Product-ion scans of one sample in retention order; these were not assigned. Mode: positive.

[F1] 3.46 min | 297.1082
m/z (Th) = 297.109,281.107,280.100,279.099,277.147,276.139,235.082,231.074,207.075,189.058,185.070,172.063,161.069,157.073,135.050,119.054
Relative intensity = 100,11,13,42,8,9,9,12,9,10,9,7,31,6,5,8

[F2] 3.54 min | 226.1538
m/z (Th) = 226.153,210.126,209.127,204.971,181.136,163.940,154.071,153.069,126.077,125.068
Relative intensity = 100,6,40,6,9,12,20,5,7,31

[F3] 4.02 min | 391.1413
m/z (Th) = 391.141,348.159,347.152,288.083,260.082,243.056,199.089,185.095,184.085,162.057,134.055,128.035,127.032,126.021,113.109,107.051,100.020,86.003
Relative intensity = 89,10,69,28,9,9,5,5,17,19,14,6,100,6,5,8,6,6

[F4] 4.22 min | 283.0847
m/z (Th) = 240.060,239.060,238.054,219.079,192.049,174.053,173.069,166.033,159.068,146.060,145.078,136.077,134.059,133.048,118.063,107.050,98.003,86.991
Relative intensity = 5,8,100,3,15,5,7,4,4,6,4,5,6,5,3,43,5,4

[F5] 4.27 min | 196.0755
m/z (Th) = 196.079,194.119,187.109,186.106,185.092,163.059,162.054,138.063,135.050,134.057,133.054,127.032,123.045,110.071,107.050,106.064,105.041,95.050
Relative intensity = 44,11,17,43,13,25,72,61,16,36,17,100,17,19,71,15,14,13

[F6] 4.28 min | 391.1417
m/z (Th) = 391.145,348.158,347.152,288.076,230.096,188.099,187.108,186.106,129.031,128.040,127.033
Relative intensity = 68,5,40,5,5,4,9,85,7,6,100

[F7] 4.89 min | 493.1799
m/z (Th) = 493.177,319.080,176.109,175.107,163.036,158.080,151.037,139.036,130.048,129.104
Relative intensity = 29,33,13,100,10,34,17,9,10,8

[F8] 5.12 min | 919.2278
m/z (Th) = 614.161,613.158,308.086,307.082,181.049,169.049,163.038,151.039,140.042,139.039
Relative intensity = 4,15,12,100,8,6,3,4,6,86

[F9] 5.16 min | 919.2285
m/z (Th) = 614.157,613.155,308.084,307.082,289.068,181.047,169.048,151.039,140.042,139.038
Relative intensity = 5,12,11,100,3,8,6,3,5,65

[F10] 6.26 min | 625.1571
m/z (Th) = 625.155,623.035,622.031,539.998,458.124,457.116,393.959,319.082,307.078,301.075,289.076,269.936,245.935,181.045,163.033,151.035,139.039
Relative intensity = 8,15,100,5,5,9,5,39,3,4,4,6,3,3,4,18,13

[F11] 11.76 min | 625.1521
m/z (Th) = 625.157,623.037,622.025,540.011,477.998,457.110,455.975,415.975,319.086,269.936,163.033,151.034,139.042
Relative intensity = 5,28,100,6,4,6,4,5,11,4,4,5,7

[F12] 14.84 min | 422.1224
m/z (Th) = 422.123,328.080,310.074,284.085,191.055,190.049,167.034,162.053,161.043,139.040,107.055
Relative intensity = 100,4,5,10,3,34,6,9,8,5,3

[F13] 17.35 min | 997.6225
m/z (Th) = 997.625,521.340,520.340,185.075,184.071
Relative intensity = 11,17,57,6,100

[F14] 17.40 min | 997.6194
m/z (Th) = 997.624,522.331,521.340,520.335,337.277,185.074,184.071
Relative intensity = 7,3,14,44,4,6,100

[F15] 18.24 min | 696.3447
m/z (Th) = 696.344,639.310,638.311,637.309,582.241,581.243,526.182,525.183,393.086,337.022,239.046,147.115
Relative intensity = 25,7,32,100,5,23,3,8,12,14,4,7

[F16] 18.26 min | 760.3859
m/z (Th) = 760.385,126.067,125.079,124.087,123.092
Relative intensity = 16,16,14,100,10

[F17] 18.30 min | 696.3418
m/z (Th) = 696.340,659.291,639.302,638.305,637.304,582.241,581.240,526.192,525.175,393.092,337.020,261.002,239.046,166.088,163.018,161.134,151.005,147.114
Relative intensity = 30,9,10,43,100,8,25,4,10,16,27,3,5,3,5,5,3,9

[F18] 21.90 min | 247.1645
m/z (Th) = 247.164,206.139,148.083,125.089,124.087,107.062,83.062
Relative intensity = 33,5,10,10,100,8,6

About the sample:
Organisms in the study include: Eurotium cristatum, Cladosporium tenuissimum, Penicillium sp., Penicillium oxalicum
Sample: medium: tea-based medium; treatment: EGCG bioconversion by fungus
Project: 15 fungal isolates bioconversion EGCG
